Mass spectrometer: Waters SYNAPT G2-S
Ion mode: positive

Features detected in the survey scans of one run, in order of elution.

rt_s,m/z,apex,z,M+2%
889,845.426,1.6e3,3,-
893,845.861,6.0e3,2,-
893,811.275,4.2e3,-,-
893,769.319,3.1e3,-,-
893,845.668,2.5e3,2,-
893,819.238,2.2e3,-,-
896,769.332,4.1e3,-,-
896,814.226,4.1e3,-,-
896,846.153,3.9e3,-,-
896,442.129,3.8e3,-,-
896,705.050,2.4e3,-,-
896,663.448,2.3e3,-,-
896,848.062,1.9e3,-,-
896,827.232,1.7e3,-,-
896,824.287,1.6e3,-,-
901,679.204,5.2e3,-,-
901,845.958,5.2e3,-,-
901,360.184,4.2e3,-,-
901,769.053,4.1e3,-,-
901,845.759,3.6e3,2,-
901,803.603,3.3e3,2,-
901,769.135,3.2e3,-,-
901,814.152,2.8e3,-,-
901,743.193,2.8e3,-,-
901,730.820,2.7e3,-,-
901,731.194,2.5e3,-,-
901,746.290,2.1e3,-,-
901,811.139,1.4e3,-,-
905,769.232,4.6e3,-,-
905,814.313,3.0e3,-,-
905,768.964,2.6e3,-,-
905,580.316,2.1e3,-,-
905,842.274,1.9e3,-,-
905,768.311,1.6e3,-,-
910,660.116,5.4e3,-,-
910,133.097,2.3e3,-,-
910,721.502,2.3e3,-,-
910,515.763,1.6e3,-,-
914,743.202,2.0e3,-,-
914,297.144,1.2e3,-,-
919,786.316,3.3e3,-,-
919,613.172,2.7e3,-,-
919,718.252,1.3e3,-,-
919,469.073,1.2e3,-,-
919,512.101,1.1e3,-,-
919,849.381,1.0e3,-,-
922,158.092,4.4e3,-,-
922,848.223,1.0e3,-,-
922,601.125,9.6e2,-,-
926,432.124,1.0e3,-,-
926,504.101,9.9e2,-,-
926,225.123,8.4e2,-,-
926,348.323,7.1e2,-,-
931,823.258,2.4e3,-,-
931,691.235,1.5e3,-,-
931,309.164,1.5e3,-,-
931,799.334,1.4e3,-,-
931,328.208,1.2e3,-,-
934,743.300,1.9e3,-,-
934,162.112,1.5e3,-,-
934,526.214,1.2e3,-,-
934,595.205,1.1e3,-,-
934,257.117,9.1e2,-,-
939,792.699,1.9e3,-,-
939,802.344,1.2e3,-,-
939,766.685,1.2e3,-,-
939,581.143,1.1e3,-,-
939,687.237,1.0e3,-,-
939,495.438,9.7e2,-,-
939,446.143,7.8e2,-,-
943,343.014,2.4e3,-,-
943,806.719,2.2e3,-,-
943,490.167,1.5e3,-,-
943,470.112,8.4e2,-,-
948,820.735,4.5e3,1,-
948,794.718,4.2e3,1,-
948,342.017,3.3e3,-,-
948,341.064,2.7e3,-,-
948,768.704,2.7e3,1,-
948,268.978,1.9e3,-,-
948,780.703,1.9e3,-,-
948,509.454,1.8e3,-,-
948,643.148,1.8e3,-,-
948,846.748,1.6e3,-,-
948,521.453,1.4e3,-,-
948,268.995,6.5e2,-,-
951,282.051,5.2e3,-,-
951,848.764,4.8e3,1,-
951,782.720,3.9e3,1,-
951,808.733,3.9e3,1,-
951,549.485,2.9e3,1,-
951,563.500,1.9e3,-,-
951,575.498,1.6e3,-,-
951,551.191,1.5e3,-,-
951,601.513,1.3e3,-,-
951,324.986,1.2e3,-,-
951,825.307,1.1e3,-,-
951,535.470,1.1e3,-,-
951,700.065,1.1e3,-,-
951,756.306,9.7e2,-,-
951,738.269,9.2e2,-,-
951,701.170,8.2e2,-,-
951,313.274,7.3e2,-,-
955,796.734,5.7e3,1,-
955,537.485,3.9e3,1,-
955,836.763,3.8e3,1,-
955,523.470,3.8e3,1,-
955,326.965,2.8e3,1,-
955,834.753,2.8e3,1,-
955,603.530,1.9e3,1,-
955,149.060,1.8e3,-,-
955,594.273,1.5e3,-,-
955,209.011,1.3e3,-,-
955,150.027,1.2e3,-,-
955,495.192,1.2e3,-,-
955,577.169,1.1e3,-,-
955,327.199,9.4e2,-,-
955,581.135,7.6e2,-,-
960,810.750,5.6e3,1,-
960,207.032,5.2e3,-,-
960,194.053,3.6e3,-,-
960,577.515,3.2e3,1,-
960,302.146,2.6e3,-,-
960,121.028,2.0e3,-,-
960,726.231,1.9e3,-,-
960,743.180,1.6e3,-,-
960,644.141,1.3e3,-,-
960,531.235,1.3e3,-,-
960,537.208,1.1e3,-,-
960,575.503,1.1e3,-,-
960,668.616,1.1e3,-,-
960,251.091,1.0e3,-,-
964,551.500,5.4e3,1,-
964,838.779,3.0e3,1,-
964,565.515,2.3e3,-,-
964,848.775,1.4e3,-,-
964,738.279,1.3e3,-,-
964,208.032,1.1e3,-,-
964,265.019,1.0e3,-,-
964,808.309,9.7e2,-,-
964,445.118,9.2e2,-,-
964,845.691,9.0e2,-,-
964,761.325,7.9e2,-,-
964,450.161,7.0e2,-,-
964,838.224,6.7e2,-,-
969,163.039,3.7e3,-,-
969,593.271,3.4e3,1,-
969,789.199,2.3e3,-,-
969,443.131,1.9e3,-,-
969,615.218,1.4e3,-,-
969,534.108,1.3e3,-,-
969,468.171,1.3e3,-,-
969,371.099,1.2e3,-,-
969,763.227,1.0e3,-,-
969,325.127,9.2e2,-,-
969,769.240,9.0e2,-,-
969,774.198,8.5e2,-,-
972,223.063,1.8e3,-,-
972,686.234,1.8e3,1,-
972,495.124,1.6e3,-,-
972,803.224,1.5e3,-,-
972,577.237,1.5e3,-,-
972,786.590,1.5e3,-,-
977,109.101,3.0e3,-,-
977,534.193,2.8e3,-,-
977,555.219,2.7e3,1,-
977,682.189,2.0e3,-,-
977,748.264,1.6e3,-,-
977,533.143,1.6e3,-,-
977,579.532,1.5e3,-,-
977,294.205,1.4e3,-,-
977,755.311,1.4e3,-,-
977,703.130,1.2e3,-,-
977,107.085,9.9e2,-,-
977,706.250,9.7e2,-,-
977,105.034,9.2e2,-,-
977,135.044,8.2e2,-,-
977,598.169,7.8e2,-,-
977,692.143,7.4e2,-,-
977,836.186,7.1e2,-,-
977,829.341,7.1e2,-,-
977,775.200,6.8e2,-,-
981,319.153,5.4e3,-,-
981,575.261,5.1e3,1,-
981,481.183,4.8e3,1,-
981,674.227,4.5e3,1,-
981,517.168,4.4e3,-,-
981,525.209,4.1e3,1,-
981,723.275,3.6e3,1,-
981,717.250,3.2e3,-,-
981,768.306,2.6e3,1,-
981,449.157,2.4e3,-,-
981,786.597,2.2e3,-,-
981,772.181,2.2e3,-,-
981,509.178,2.0e3,-,-
981,747.252,1.9e3,-,-
981,722.266,1.8e3,-,-
981,338.340,1.7e3,-,-
981,727.235,1.2e3,-,-
981,801.210,1.2e3,-,-
981,671.188,1.1e3,-,-
981,775.216,9.4e2,-,-
981,317.137,8.7e2,-,-
981,305.174,8.2e2,-,-
981,771.264,8.1e2,-,-
981,303.122,7.9e2,-,-
981,513.133,7.9e2,-,-
981,608.288,7.3e2,-,-
984,310.200,4.0e3,1,-
984,773.221,2.3e3,-,-
984,539.166,1.8e3,-,-
984,691.229,1.3e3,-,-
984,499.150,7.7e2,-,-
989,744.231,1.6e3,-,-
989,744.192,1.1e3,-,-
989,796.309,9.6e2,-,-
989,770.274,9.5e2,-,-
993,767.302,5.5e3,-,-
993,687.160,1.5e3,-,-
993,792.172,1.3e3,-,-
993,761.320,1.2e3,-,-
993,691.133,1.1e3,-,-
993,784.183,1.1e3,-,-
993,413.179,1.1e3,-,-
993,280.189,7.6e2,-,-
993,290.175,6.6e2,-,-
998,221.084,5.3e3,1,-
998,283.048,3.3e3,-,-
998,505.103,2.5e3,-,-
998,333.168,1.7e3,-,-
998,769.282,1.7e3,-,-
998,487.157,1.3e3,-,-
998,801.197,1.2e3,-,-
998,162.055,1.2e3,-,-
998,320.156,1.1e3,-,-
998,607.388,1.1e3,-,-
998,812.278,9.2e2,-,-
998,297.045,8.9e2,-,-
998,561.195,8.6e2,-,-
998,772.330,8.6e2,-,-
1001,467.168,4.4e3,-,-
1001,721.244,1.9e3,-,-
1001,643.204,1.4e3,-,-
1001,731.183,1.2e3,-,-
1001,212.164,1.0e3,-,-
1001,770.248,7.8e2,-,-
1001,589.108,7.2e2,-,-
1001,325.211,7.1e2,-,-
1006,665.183,5.7e3,-,-
1006,550.625,4.9e3,1,-
1006,533.105,4.7e3,-,-
1006,266.998,4.0e3,-,-
1006,837.235,3.0e3,-,-
1006,743.232,2.7e3,-,-
1006,721.270,2.7e3,-,-
1006,578.219,2.2e3,-,-
1006,489.053,2.1e3,-,-
1006,840.166,1.7e3,-,-
1006,533.140,1.6e3,-,-
1006,540.158,1.5e3,-,-
1006,593.154,1.4e3,-,-
1006,841.393,1.3e3,-,-
1006,352.320,1.2e3,-,-
1006,490.054,1.2e3,-,-
1006,631.131,1.1e3,-,-
1006,267.999,1.1e3,-,-
1006,150.112,9.6e2,-,-
1006,292.190,7.6e2,-,-
1010,705.241,4.4e3,-,-
1010,763.214,3.5e3,-,-
1010,555.220,2.8e3,-,-
1010,594.269,1.4e3,-,-
1010,635.173,1.3e3,-,-
1010,490.169,1.2e3,-,-
1010,506.102,1.1e3,-,-
1010,770.257,1.1e3,-,-
1010,550.162,7.6e2,-,-
1014,294.206,1.5e3,-,-
1014,803.337,1.4e3,-,-
1014,649.114,1.2e3,-,-
1014,581.141,1.2e3,-,-
1014,181.133,8.0e2,-,-
1014,388.340,7.4e2,-,-
1019,639.185,3.9e3,-,-
1019,504.105,3.5e3,-,-
1019,238.079,3.3e3,-,-
1019,609.157,1.5e3,-,-
1019,297.216,1.4e3,-,-
1019,607.286,1.4e3,-,-
1019,710.206,1.3e3,-,-
1019,518.170,1.3e3,-,-
1019,430.205,1.0e3,-,-
1019,808.311,9.4e2,-,-
1019,535.196,9.0e2,-,-
1019,704.144,8.7e2,-,-
1019,549.484,8.4e2,-,-
1019,291.993,7.4e2,-,-
1022,755.301,2.1e3,-,-
1022,400.983,1.9e3,-,-
1022,799.327,1.8e3,-,-
1022,838.237,1.5e3,-,-
1022,787.600,1.3e3,-,-
1022,166.159,1.0e3,-,-
1022,206.117,9.6e2,-,-
1022,474.232,8.1e2,-,-
1022,123.080,7.2e2,-,-
1022,226.216,7.0e2,-,-
1027,689.196,2.9e3,-,-
1027,666.185,2.4e3,-,-
1027,840.391,2.0e3,-,-
1027,784.192,1.5e3,-,-
1027,411.285,1.1e3,-,-
1027,537.210,1.1e3,-,-
1027,709.262,1.0e3,-,-
1027,763.201,9.7e2,-,-
1027,307.201,9.6e2,-,-
1027,181.158,7.7e2,-,-
1027,427.100,7.1e2,-,-
1027,799.291,6.4e2,-,-
1031,281.101,3.4e3,-,-
1031,818.225,3.2e3,-,-
1031,700.173,2.6e3,1,-
1031,578.227,1.8e3,-,-
1031,328.210,1.4e3,-,-
1031,701.222,1.3e3,-,-
1031,371.063,1.2e3,-,-
1031,765.282,1.0e3,-,-
1031,335.293,9.1e2,-,-
1031,617.126,7.4e2,-,-
1031,225.196,7.3e2,-,-
1031,441.319,6.7e2,-,-
1036,831.226,5.2e3,-,-
1036,721.260,3.8e3,-,-
1036,848.235,3.1e3,-,-
1036,133.086,1.8e3,-,-
1036,691.239,1.6e3,1,-
1036,152.107,1.4e3,-,-
1036,811.273,1.3e3,-,-
1036,622.246,1.3e3,-,-
1036,775.202,1.0e3,-,-
1036,709.207,1.0e3,-,-
1036,491.051,8.2e2,-,-
1036,522.596,8.2e2,-,-
1036,290.174,7.6e2,-,-
1036,726.151,7.6e2,-,-
1039,837.232,3.1e3,-,-
1039,803.232,1.6e3,-,-
1039,521.135,1.6e3,-,-
1039,292.190,8.2e2,-,-
1039,805.213,8.1e2,-,-
1039,311.202,7.8e2,-,-
1039,308.025,7.7e2,-,-
1039,311.293,7.3e2,-,-
1043,783.189,3.2e3,-,-
1043,787.320,1.6e3,-,-
1043,348.325,9.9e2,-,-
1043,789.192,9.7e2,-,-
1043,725.155,9.1e2,-,-
1043,220.169,9.0e2,-,-
1043,167.154,6.2e2,-,-
1048,539.159,3.2e3,-,-
1048,825.300,1.2e3,-,-
1048,237.195,1.0e3,-,-
1048,487.158,9.1e2,-,-
1048,238.180,7.2e2,-,-
1052,764.276,2.3e3,-,-
1052,819.237,1.3e3,-,-
1052,690.197,1.1e3,-,-
1052,801.204,1.1e3,-,-
1052,380.293,1.0e3,-,-
1052,416.371,9.5e2,-,-
1052,804.335,9.3e2,-,-
1052,787.329,9.1e2,-,-
1052,305.177,8.2e2,-,-
1052,713.225,7.9e2,-,-
1052,569.235,7.6e2,-,-
1056,327.200,1.7e3,-,-
1056,764.212,1.3e3,-,-
1056,125.071,1.2e3,-,-
1056,820.349,9.4e2,-,-
1056,237.159,9.4e2,-,-
1056,671.187,7.9e2,-,-
1056,773.180,7.5e2,-,-
1060,810.148,2.0e3,-,-
1060,533.143,1.4e3,-,-
1060,600.119,1.3e3,-,-
1060,455.311,1.2e3,-,-
1060,210.184,1.1e3,-,-
1060,800.333,1.0e3,-,-
1065,679.131,1.8e3,-,-
1065,661.119,1.6e3,-,-
1065,738.275,1.4e3,-,-
1065,691.132,1.2e3,-,-
1065,283.174,1.1e3,-,-
1065,849.249,9.8e2,-,-
1069,519.136,3.9e3,-,-
1069,747.261,2.7e3,-,-
1069,815.205,2.4e3,-,-
1069,721.245,1.8e3,-,-
1069,773.203,1.7e3,-,-
